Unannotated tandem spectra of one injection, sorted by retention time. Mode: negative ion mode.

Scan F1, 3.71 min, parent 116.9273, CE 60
pic 99.924 intensité 100, pic 100.925 intensité 8, pic 116.927 intensité 15

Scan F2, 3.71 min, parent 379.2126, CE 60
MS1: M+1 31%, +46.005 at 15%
pic 57.033 intensité 18, pic 61.987 intensité 98, pic 62.891 intensité 15, pic 79.956 intensité 100, pic 80.964 intensité 32, pic 81.999 intensité 17, pic 96.959 intensité 33, pic 118.965 intensité 18, pic 133.150 intensité 18, pic 227.806 intensité 17

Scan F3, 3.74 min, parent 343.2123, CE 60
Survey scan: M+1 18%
pic 57.033 intensité 32, pic 79.956 intensité 100, pic 80.964 intensité 100, pic 83.048 intensité 20, pic 102.102 intensité 15, pic 108.019 intensité 15

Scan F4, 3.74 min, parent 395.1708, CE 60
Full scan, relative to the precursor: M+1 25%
pic 57.033 intensité 20, pic 61.987 intensité 31, pic 62.044 intensité 17, pic 79.956 intensité 100, pic 80.964 intensité 36, pic 96.958 intensité 21, pic 153.186 intensité 18, pic 165.852 intensité 17

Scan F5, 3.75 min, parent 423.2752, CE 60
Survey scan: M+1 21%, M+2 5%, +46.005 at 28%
pic 57.033 intensité 4, pic 59.012 intensité 14, pic 61.987 intensité 100, pic 71.048 intensité 5, pic 79.956 intensité 29, pic 80.964 intensité 62, pic 83.049 intensité 5, pic 96.959 intensité 17, pic 353.681 intensité 4, pic 423.275 intensité 16

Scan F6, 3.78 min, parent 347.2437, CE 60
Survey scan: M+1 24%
pic 57.033 intensité 7, pic 59.012 intensité 34, pic 60.916 intensité 8, pic 61.987 intensité 20, pic 79.956 intensité 100, pic 80.964 intensité 38, pic 95.951 intensité 18, pic 96.959 intensité 47, pic 109.028 intensité 16, pic 121.028 intensité 15, pic 125.944 intensité 8

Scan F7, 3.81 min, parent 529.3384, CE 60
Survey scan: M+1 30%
pic 61.987 intensité 63, pic 72.102 intensité 6, pic 79.956 intensité 100, pic 80.964 intensité 71, pic 96.959 intensité 51, pic 108.119 intensité 7, pic 124.006 intensité 12, pic 245.039 intensité 8, pic 263.262 intensité 8, pic 403.699 intensité 8

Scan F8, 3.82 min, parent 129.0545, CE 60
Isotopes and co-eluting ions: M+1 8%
pic 58.604 intensité 20, pic 61.987 intensité 26, pic 65.542 intensité 19, pic 92.340 intensité 100

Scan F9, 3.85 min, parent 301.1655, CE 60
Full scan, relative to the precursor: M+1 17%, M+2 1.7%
pic 73.028 intensité 19, pic 79.956 intensité 42, pic 80.963 intensité 15, pic 94.091 intensité 13, pic 95.049 intensité 100, pic 97.064 intensité 68, pic 148.864 intensité 9, pic 298.779 intensité 11

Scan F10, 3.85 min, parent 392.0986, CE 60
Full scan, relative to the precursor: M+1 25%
pic 59.012 intensité 11, pic 61.987 intensité 100, pic 79.956 intensité 18, pic 80.964 intensité 31, pic 96.959 intensité 7, pic 123.008 intensité 3, pic 123.044 intensité 11, pic 150.031 intensité 19, pic 151.037 intensité 2, pic 165.055 intensité 9, pic 231.916 intensité 2

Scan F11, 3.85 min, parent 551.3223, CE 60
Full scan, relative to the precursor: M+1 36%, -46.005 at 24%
pic 61.987 intensité 100, pic 79.956 intensité 53, pic 80.964 intensité 13, pic 96.958 intensité 24, pic 221.169 intensité 13, pic 253.997 intensité 16

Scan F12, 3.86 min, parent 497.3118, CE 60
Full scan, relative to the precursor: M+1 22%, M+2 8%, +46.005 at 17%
pic 53.068 intensité 4, pic 61.987 intensité 100, pic 79.956 intensité 33, pic 80.964 intensité 9, pic 89.932 intensité 5, pic 95.951 intensité 4, pic 96.959 intensité 11, pic 117.111 intensité 5, pic 275.193 intensité 5

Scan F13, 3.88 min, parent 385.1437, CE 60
pic 58.907 intensité 4, pic 59.012 intensité 7, pic 61.987 intensité 6, pic 79.956 intensité 41, pic 80.964 intensité 100, pic 96.959 intensité 17, pic 111.894 intensité 4, pic 119.873 intensité 4, pic 122.999 intensité 4, pic 134.096 intensité 9, pic 223.263 intensité 5, pic 224.047 intensité 9

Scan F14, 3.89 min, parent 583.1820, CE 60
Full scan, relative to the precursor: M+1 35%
pic 59.012 intensité 16, pic 61.987 intensité 100, pic 79.956 intensité 81, pic 80.964 intensité 18, pic 96.959 intensité 69, pic 107.049 intensité 14, pic 114.096 intensité 9, pic 114.107 intensité 11, pic 135.044 intensité 15, pic 148.871 intensité 11, pic 227.071 intensité 21, pic 400.113 intensité 9, pic 524.619 intensité 10

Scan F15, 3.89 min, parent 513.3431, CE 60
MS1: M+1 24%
pic 61.987 intensité 58, pic 79.956 intensité 100, pic 80.964 intensité 25, pic 81.952 intensité 5, pic 96.959 intensité 34, pic 106.980 intensité 7, pic 121.128 intensité 3, pic 124.006 intensité 5

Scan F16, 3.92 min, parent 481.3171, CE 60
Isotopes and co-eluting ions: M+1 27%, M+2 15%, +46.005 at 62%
pic 57.033 intensité 6, pic 61.987 intensité 100, pic 69.033 intensité 6, pic 78.957 intensité 7, pic 79.956 intensité 42, pic 80.964 intensité 10, pic 96.959 intensité 28, pic 145.928 intensité 6, pic 461.517 intensité 6

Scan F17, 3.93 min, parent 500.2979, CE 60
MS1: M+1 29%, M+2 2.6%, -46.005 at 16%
pic 61.987 intensité 100, pic 79.956 intensité 8, pic 80.964 intensité 3, pic 96.959 intensité 7

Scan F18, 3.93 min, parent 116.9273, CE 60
pic 99.924 intensité 100, pic 100.924 intensité 7, pic 116.927 intensité 18

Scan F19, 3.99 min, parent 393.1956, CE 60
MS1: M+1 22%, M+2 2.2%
pic 61.987 intensité 3, pic 79.956 intensité 100, pic 80.964 intensité 7

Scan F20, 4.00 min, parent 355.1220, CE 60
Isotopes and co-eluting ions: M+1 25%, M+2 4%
pic 79.956 intensité 100, pic 80.964 intensité 5

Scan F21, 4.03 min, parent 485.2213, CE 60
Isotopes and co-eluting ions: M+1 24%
pic 61.987 intensité 19, pic 79.956 intensité 100, pic 80.964 intensité 19, pic 96.959 intensité 14

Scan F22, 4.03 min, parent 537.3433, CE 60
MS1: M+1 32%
pic 60.959 intensité 12, pic 61.987 intensité 100, pic 66.052 intensité 14, pic 79.956 intensité 63, pic 80.964 intensité 22, pic 96.959 intensité 85, pic 181.059 intensité 16, pic 210.853 intensité 17, pic 381.868 intensité 17, pic 530.260 intensité 16

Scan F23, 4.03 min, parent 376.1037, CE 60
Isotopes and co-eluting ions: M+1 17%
pic 61.987 intensité 100, pic 79.956 intensité 7

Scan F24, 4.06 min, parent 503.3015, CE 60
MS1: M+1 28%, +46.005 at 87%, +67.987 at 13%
pic 57.033 intensité 10, pic 61.987 intensité 88, pic 79.956 intensité 19, pic 96.959 intensité 100, pic 98.954 intensité 10

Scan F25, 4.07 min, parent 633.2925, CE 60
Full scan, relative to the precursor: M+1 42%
pic 53.973 intensité 7, pic 61.987 intensité 100, pic 79.956 intensité 8, pic 80.964 intensité 9, pic 149.002 intensité 8, pic 244.237 intensité 7, pic 299.742 intensité 9, pic 521.287 intensité 12, pic 582.668 intensité 10

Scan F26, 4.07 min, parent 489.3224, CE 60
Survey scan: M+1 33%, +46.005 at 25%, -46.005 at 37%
pic 61.987 intensité 22, pic 73.028 intensité 9, pic 79.956 intensité 46, pic 80.964 intensité 11, pic 96.959 intensité 100, pic 108.977 intensité 10, pic 116.004 intensité 10, pic 449.174 intensité 12

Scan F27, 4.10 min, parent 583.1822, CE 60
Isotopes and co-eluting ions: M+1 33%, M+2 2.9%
pic 59.012 intensité 16, pic 61.987 intensité 100, pic 79.956 intensité 55, pic 80.963 intensité 12, pic 95.951 intensité 14, pic 96.959 intensité 85, pic 119.048 intensité 10, pic 135.044 intensité 17, pic 251.074 intensité 12, pic 268.073 intensité 11, pic 379.373 intensité 12, pic 383.311 intensité 9, pic 411.025 intensité 9, pic 423.976 intensité 10

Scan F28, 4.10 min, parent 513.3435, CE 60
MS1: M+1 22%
pic 61.987 intensité 90, pic 79.956 intensité 100, pic 80.964 intensité 35, pic 96.959 intensité 59, pic 291.889 intensité 11, pic 415.763 intensité 10, pic 484.555 intensité 11

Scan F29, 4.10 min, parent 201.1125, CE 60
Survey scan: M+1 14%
pic 50.494 intensité 4, pic 53.005 intensité 4, pic 61.987 intensité 100, pic 79.413 intensité 5, pic 92.339 intensité 11, pic 92.345 intensité 15, pic 112.369 intensité 5, pic 117.809 intensité 6, pic 139.111 intensité 6

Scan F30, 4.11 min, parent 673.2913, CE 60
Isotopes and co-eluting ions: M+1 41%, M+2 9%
pic 60.092 intensité 2, pic 61.987 intensité 4, pic 70.019 intensité 2, pic 79.956 intensité 50, pic 80.964 intensité 100, pic 223.739 intensité 3, pic 252.008 intensité 3, pic 405.108 intensité 3

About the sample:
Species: Rattus norvegicus
Mass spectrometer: Thermo Q Exactive Orbitrap
Sample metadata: time: 2 weeks; treatment: Rhododendron molle extract; material: feces; health: CCl4-induced liver fibrosis; chromatography: Reversed phase; ACQUITY UPLC HSS T3 (100 x 2.1mm, 1.8um)
Study: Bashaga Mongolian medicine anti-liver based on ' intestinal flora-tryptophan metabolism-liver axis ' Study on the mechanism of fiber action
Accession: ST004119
